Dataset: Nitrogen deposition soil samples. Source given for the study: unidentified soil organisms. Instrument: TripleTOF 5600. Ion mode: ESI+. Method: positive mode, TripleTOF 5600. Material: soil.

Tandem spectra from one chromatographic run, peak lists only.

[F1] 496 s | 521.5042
peak 83.089 4
peak 95.086 7
peak 104.107 15
peak 123.119 4
peak 163.147 5
peak 184.071 30
peak 242.247 100
peak 245.228 5
peak 263.237 25
peak 280.258 10
peak 504.355 7

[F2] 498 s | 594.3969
peak 81.069 5
peak 83.085 5
peak 114.126 9
peak 120.079 23
peak 121.102 5
peak 185.115 12
peak 216.178 7
peak 261.197 83
peak 263.239 10
peak 264.244 7
peak 280.264 26
peak 281.271 12
peak 283.221 53
peak 289.193 100
peak 301.241 8
peak 302.240 56
peak 302.258 26
peak 315.246 13
peak 315.257 24
peak 385.278 6
peak 430.293 6
peak 430.302 14
peak 436.261 84
peak 549.371 21
peak 549.398 14
peak 577.333 7
peak 577.364 80
peak 577.406 7

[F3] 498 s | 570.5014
peak 107.049 6
peak 133.090 9
peak 163.074 10
peak 181.088 14
peak 291.243 100
peak 291.260 61
peak 291.748 34
peak 302.224 35
peak 302.241 14
peak 303.244 23
peak 430.863 58
peak 430.895 28
peak 431.375 11
peak 570.500 86

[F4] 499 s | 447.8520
peak 79.058 8
peak 149.126 7
peak 155.998 11
peak 171.011 8
peak 174.971 8
peak 184.023 24
peak 280.245 25
peak 285.241 50
peak 337.181 16
peak 337.192 100
peak 338.200 5
peak 413.285 6
peak 413.304 12

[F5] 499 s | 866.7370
peak 165.172 5
peak 263.242 7
peak 279.249 14
peak 280.258 20
peak 307.225 15
peak 336.180 30
peak 337.194 100
peak 446.860 15
peak 447.857 63
peak 587.485 62
peak 587.981 27
peak 727.105 11

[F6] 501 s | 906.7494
peak 302.230 11
peak 348.238 100
peak 439.343 6
peak 627.366 6
peak 627.378 6
peak 627.493 96

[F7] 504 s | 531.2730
peak 117.067 6
peak 119.086 100
peak 133.067 22
peak 135.082 5
peak 252.158 12
peak 252.180 5
peak 263.128 10
peak 531.269 42

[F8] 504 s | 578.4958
peak 119.089 7
peak 160.107 5
peak 245.231 6
peak 249.220 5
peak 263.233 14
peak 264.244 14
peak 265.243 10
peak 280.262 21
peak 281.243 10
peak 281.264 14
peak 298.273 4
peak 299.237 100
peak 299.736 33
peak 318.201 6
peak 353.269 6
peak 438.864 46
peak 439.377 20
peak 560.431 10
peak 578.497 8

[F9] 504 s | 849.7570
peak 291.247 27
peak 291.749 10
peak 300.259 7
peak 430.875 42
peak 431.372 18
peak 439.886 4
peak 440.383 5
peak 570.502 100
peak 571.001 48

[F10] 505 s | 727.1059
peak 95.081 5
peak 107.085 5
peak 121.104 11
peak 181.087 7
peak 184.031 7
peak 245.223 8
peak 262.235 13
peak 280.267 7
peak 281.258 5
peak 307.217 6
peak 307.724 17
peak 336.182 48
peak 337.186 100
peak 337.202 31
peak 338.213 9
peak 429.336 15
peak 447.838 16
peak 447.852 10
peak 587.481 24
peak 587.960 16

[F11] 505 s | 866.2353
peak 192.155 6
peak 207.101 8
peak 245.214 7
peak 263.239 8
peak 279.262 9
peak 280.260 20
peak 307.224 29
peak 307.234 4
peak 307.723 26
peak 334.178 13
peak 336.181 19
peak 337.193 100
peak 446.342 7
peak 446.849 21
peak 447.353 18
peak 447.855 54
peak 586.474 11
peak 586.980 23
peak 587.376 8
peak 587.477 84

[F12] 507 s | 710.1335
peak 231.169 9
peak 291.167 4
peak 291.247 99
peak 291.748 21
peak 300.253 13
peak 302.231 25
peak 413.328 17
peak 430.309 4
peak 430.874 73
peak 431.298 9
peak 431.323 5
peak 431.348 5
peak 431.374 23
peak 439.875 7
peak 439.884 6
peak 440.377 5
peak 570.497 100
peak 570.997 56

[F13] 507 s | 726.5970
peak 181.086 24
peak 262.221 18
peak 263.233 19
peak 279.257 28
peak 280.264 29
peak 291.250 17
peak 302.240 29
peak 307.219 51
peak 334.193 23
peak 336.175 28
peak 337.187 100
peak 405.202 37
peak 411.327 31
peak 411.344 21
peak 427.323 29
peak 428.308 20
peak 428.349 29
peak 429.332 46
peak 429.373 20
peak 446.343 18
peak 447.274 18
peak 447.291 32
peak 447.346 86
peak 447.843 28
peak 447.866 18
peak 586.984 17
peak 587.475 42
peak 691.539 44

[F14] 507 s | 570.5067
peak 107.054 6
peak 133.060 4
peak 256.265 14
peak 291.249 100
peak 291.753 18
peak 300.248 15
peak 300.749 6
peak 302.233 31
peak 303.243 9
peak 430.877 56
peak 431.370 12
peak 439.882 17
peak 558.428 16
peak 558.462 12
peak 570.504 40

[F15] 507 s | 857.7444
peak 299.236 100
peak 299.738 18
peak 438.863 97
peak 439.366 32
peak 578.488 69
peak 578.989 26
peak 718.116 5

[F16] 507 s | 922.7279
peak 299.238 24
peak 318.207 8
peak 364.219 100
peak 438.869 13
peak 643.455 16
peak 643.478 20
peak 643.510 6
peak 869.620 4
peak 904.606 4

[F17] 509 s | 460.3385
peak 69.074 24
peak 93.066 4
peak 107.086 41
peak 109.094 18
peak 119.085 19
peak 121.100 5
peak 132.048 15
peak 163.154 17
peak 218.136 7
peak 255.150 84
peak 291.245 23
peak 291.748 53
peak 297.194 15
peak 315.219 23
peak 339.254 16
peak 381.298 52
peak 407.301 80
peak 425.290 9
peak 425.345 100

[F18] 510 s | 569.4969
peak 290.245 18
peak 302.245 100

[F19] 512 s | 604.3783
peak 87.046 10
peak 95.085 10
peak 121.064 11
peak 163.068 10
peak 167.102 7
peak 177.126 84
peak 177.171 5
peak 207.102 67
peak 263.165 100
peak 263.230 11
peak 271.243 9
peak 305.233 5
peak 307.262 32
peak 307.275 6
peak 325.234 18
peak 325.277 10
peak 325.325 26
peak 327.289 5
peak 441.310 9
peak 441.326 6
peak 442.313 6
peak 475.205 8
peak 531.273 6
peak 531.302 11
peak 569.467 29
peak 586.461 7
peak 587.363 18
peak 604.383 78

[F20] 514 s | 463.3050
peak 89.038 5
peak 117.034 5
peak 145.030 35
peak 149.063 4
peak 165.090 7
peak 177.054 100
peak 410.312 6
peak 410.344 25
peak 427.352 4
peak 427.360 7
peak 428.341 23
peak 428.383 4
peak 445.371 13
peak 463.301 66

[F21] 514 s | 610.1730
peak 73.050 8
peak 80.050 5
peak 95.085 4
peak 133.066 5
peak 137.138 4
peak 161.126 4
peak 163.152 6
peak 221.080 14
peak 221.092 5
peak 245.233 6
peak 263.239 15
peak 267.001 27
peak 280.263 30
peak 281.049 21
peak 295.263 6
peak 325.238 10
peak 331.211 10
peak 355.068 100
peak 377.323 41
peak 400.986 9
peak 531.291 8
peak 574.443 4
peak 575.411 13
peak 575.434 9
peak 610.179 58

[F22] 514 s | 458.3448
peak 46.068 5
peak 67.057 9
peak 69.075 13
peak 71.091 5
peak 75.047 5
peak 93.076 10
peak 105.068 6
peak 121.072 9
peak 123.118 6
peak 133.087 6
peak 135.120 9
peak 149.133 13
peak 165.097 10
peak 311.259 14
peak 315.181 19
peak 315.233 100
peak 405.334 11
peak 405.378 5
peak 423.301 39
peak 423.364 17

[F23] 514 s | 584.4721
peak 81.073 4
peak 89.062 19
peak 133.087 30
peak 177.114 13
peak 250.169 5
peak 283.174 6
peak 305.259 5
peak 371.230 100
peak 549.409 7
peak 584.469 68

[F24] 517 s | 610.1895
peak 73.048 16
peak 109.105 7
peak 147.065 6
peak 163.144 5
peak 221.082 24
peak 263.235 9
peak 266.994 25
peak 279.225 5
peak 280.263 11
peak 281.058 11
peak 325.235 5
peak 331.147 4
peak 331.231 7
peak 355.070 100
peak 367.333 13
peak 377.319 19
peak 400.979 10
peak 400.995 6
peak 415.034 8
peak 557.477 5
peak 575.392 9
peak 575.434 18
peak 575.466 11
peak 577.112 5
peak 577.146 5

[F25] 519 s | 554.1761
peak 73.048 11
peak 207.032 30
peak 223.064 45
peak 265.021 4
peak 266.999 44
peak 281.052 41
peak 297.091 6
peak 341.019 7
peak 353.964 4
peak 355.071 100
peak 371.103 71

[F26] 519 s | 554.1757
peak 73.048 10
peak 207.033 24
peak 223.064 39
peak 265.023 4
peak 267.000 49
peak 281.052 43
peak 297.083 4
peak 341.017 6
peak 355.071 100
peak 371.101 58

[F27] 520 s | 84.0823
peak 41.042 28
peak 42.037 100
peak 43.057 15
peak 57.939 4

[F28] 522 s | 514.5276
peak 256.262 17
peak 257.267 53
peak 258.270 100
peak 259.273 36

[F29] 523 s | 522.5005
peak 81.073 6
peak 133.079 9
peak 239.157 10
peak 256.261 19
peak 267.152 12
peak 267.247 38
peak 267.751 10
peak 276.255 18
peak 278.238 7
peak 296.244 5
peak 394.874 100
peak 395.377 48
peak 403.883 54
peak 404.384 20
peak 504.434 15
peak 522.501 92

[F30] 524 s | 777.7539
peak 267.248 6
peak 394.873 39
peak 395.377 13
peak 403.878 21
peak 522.501 100
peak 523.001 35

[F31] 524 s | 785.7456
peak 275.238 43
peak 275.738 10
peak 394.872 10
peak 402.866 100
peak 403.369 24
peak 403.888 10
peak 404.381 6
peak 411.865 4
peak 522.502 11
peak 530.493 78
peak 530.991 30
peak 531.012 7
peak 625.562 10

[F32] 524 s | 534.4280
peak 88.076 5
peak 102.091 5
peak 149.023 7
peak 256.262 73
peak 278.245 96
peak 279.249 100

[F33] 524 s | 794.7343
peak 256.265 34
peak 257.265 5
peak 411.350 9
peak 411.851 29
peak 412.351 12
peak 420.853 8
peak 421.359 4
peak 538.984 5
peak 539.478 100
peak 539.978 30
peak 567.438 46
peak 568.441 12

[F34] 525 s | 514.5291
peak 256.263 26
peak 257.267 47
peak 258.270 100
peak 259.273 38

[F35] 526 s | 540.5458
peak 123.114 4
peak 248.246 10
peak 249.249 10
peak 256.258 14
peak 257.267 49
peak 258.269 100
peak 259.271 34
peak 266.251 6
peak 267.260 9
peak 282.278 14
peak 283.281 43
peak 284.285 34
peak 285.287 20

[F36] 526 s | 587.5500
peak 304.263 54
peak 305.265 100
peak 306.267 46

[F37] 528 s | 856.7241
peak 333.351 4
peak 359.369 17
peak 377.381 21
peak 395.392 100
peak 413.400 42
peak 433.895 10
peak 434.403 5
peak 574.534 4
peak 575.036 18
peak 575.450 13
peak 575.474 4
peak 575.535 25

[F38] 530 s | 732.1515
peak 170.017 9
peak 184.025 16
peak 226.070 11
peak 247.243 23
peak 265.250 8
peak 282.280 29
peak 309.243 20
peak 309.734 25
peak 310.249 13
peak 338.195 30
peak 339.206 78
peak 340.212 15
peak 415.329 7
peak 433.354 10
peak 450.873 100
peak 451.321 19
peak 451.376 74
peak 461.330 5
peak 591.505 55
peak 591.998 12
peak 619.469 61
peak 620.468 12
peak 697.425 38
peak 697.454 21
peak 697.572 28
peak 714.564 10
peak 715.446 13
peak 715.616 6

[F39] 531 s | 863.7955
peak 282.273 7
peak 301.252 80
peak 301.749 24
peak 355.304 8
peak 372.321 8
peak 382.320 6
peak 384.318 6
peak 384.351 4
peak 400.306 17
peak 441.885 100
peak 442.376 7
peak 442.396 22
peak 582.498 5
peak 582.523 59
peak 583.025 36
peak 681.601 5

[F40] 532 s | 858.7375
peak 97.101 5
peak 111.118 5
peak 361.382 15
peak 379.394 78
peak 397.405 21
peak 415.415 100
peak 577.468 32

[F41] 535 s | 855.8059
peak 291.276 6
peak 293.262 9
peak 433.902 33
peak 434.397 12
peak 441.512 4
peak 442.908 14
peak 574.537 100
peak 575.033 56

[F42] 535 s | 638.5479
peak 121.099 6
peak 132.102 100
peak 265.251 7
peak 282.279 56
peak 304.261 5
peak 339.299 6
peak 638.555 66

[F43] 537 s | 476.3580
peak 57.075 6
peak 71.088 7
peak 95.091 9
peak 101.061 8
peak 107.051 6
peak 109.099 8
peak 116.967 45
peak 129.066 15
peak 134.979 17
peak 152.992 7
peak 195.035 100
peak 220.132 11
peak 313.272 40
peak 441.332 44

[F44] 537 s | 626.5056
peak 69.074 6
peak 91.058 6
peak 95.087 11
peak 100.076 7
peak 145.101 6
peak 155.074 4
peak 169.120 4
peak 173.085 24
peak 217.110 18
peak 247.238 21
peak 251.231 5
peak 251.245 8
peak 260.124 5
peak 277.204 8
peak 279.228 7
peak 284.270 8
peak 293.204 20
peak 295.232 21
peak 345.154 100
peak 345.182 6
peak 345.315 9
peak 537.424 8
peak 546.403 16
peak 573.542 12
peak 591.464 8
peak 591.518 4
peak 608.564 18
peak 626.505 69

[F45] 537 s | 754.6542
peak 282.280 12
peak 363.315 6
peak 381.342 8
peak 391.361 5
peak 417.216 5
peak 417.237 5
peak 437.364 25
peak 455.370 100
peak 455.399 11
peak 473.275 15
peak 719.544 5

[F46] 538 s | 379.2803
peak 81.069 11
peak 97.102 6
peak 105.069 4
peak 109.101 13
peak 379.278 100

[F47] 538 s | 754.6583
peak 282.274 4
peak 282.293 7
peak 313.265 11
peak 364.351 6
peak 381.378 12
peak 417.215 21
peak 437.363 11
peak 437.378 5
peak 455.373 100
peak 473.261 9
peak 473.291 9
peak 473.315 5
peak 473.372 5
peak 719.535 7
peak 736.621 5

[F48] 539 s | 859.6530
peak 121.099 7
peak 137.132 7
peak 163.146 9
peak 181.159 38
peak 205.192 10
peak 223.204 9
peak 251.202 92
peak 269.210 98
peak 282.277 23
peak 287.221 21
peak 355.306 14
peak 361.394 14
peak 379.391 25
peak 380.389 13
peak 380.400 15
peak 384.330 70
peak 415.423 38
peak 416.411 30
peak 537.416 100
peak 555.432 11
peak 559.405 25
peak 560.413 11
peak 577.461 27
peak 578.449 18
peak 665.584 54
peak 805.603 6
peak 841.626 39
peak 841.654 39

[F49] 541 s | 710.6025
peak 69.073 9
peak 147.122 21
peak 243.174 13
peak 247.236 13
peak 265.243 18
peak 269.199 28
peak 282.271 10
peak 282.286 14
peak 341.256 16
peak 365.321 16
peak 375.359 17
peak 375.382 11
peak 393.316 34
peak 393.375 39
peak 403.338 17
peak 410.308 11
peak 411.317 98
peak 411.379 12
peak 428.344 23
peak 428.366 12
peak 429.268 12
peak 429.337 100
peak 521.480 13
peak 638.536 14
peak 639.523 22
peak 692.580 22
peak 693.464 22
peak 710.608 23

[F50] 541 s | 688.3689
peak 105.070 81
peak 111.045 12
peak 119.049 9
peak 185.095 9
peak 203.089 8
peak 245.101 14
peak 269.115 8
peak 271.134 21
peak 285.171 32
peak 371.318 10
peak 388.345 10
peak 391.173 9
peak 402.355 10
peak 403.214 13
peak 411.196 25
peak 431.226 59
peak 483.188 9
peak 511.249 22
peak 533.267 10
peak 549.265 50
peak 551.280 51
peak 635.530 12
peak 652.581 41
peak 652.625 9
peak 670.614 11
peak 671.331 100
peak 671.388 11
peak 688.369 15

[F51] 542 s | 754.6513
peak 282.278 16
peak 381.336 5
peak 384.334 8
peak 437.364 41
peak 455.372 100
peak 701.606 4
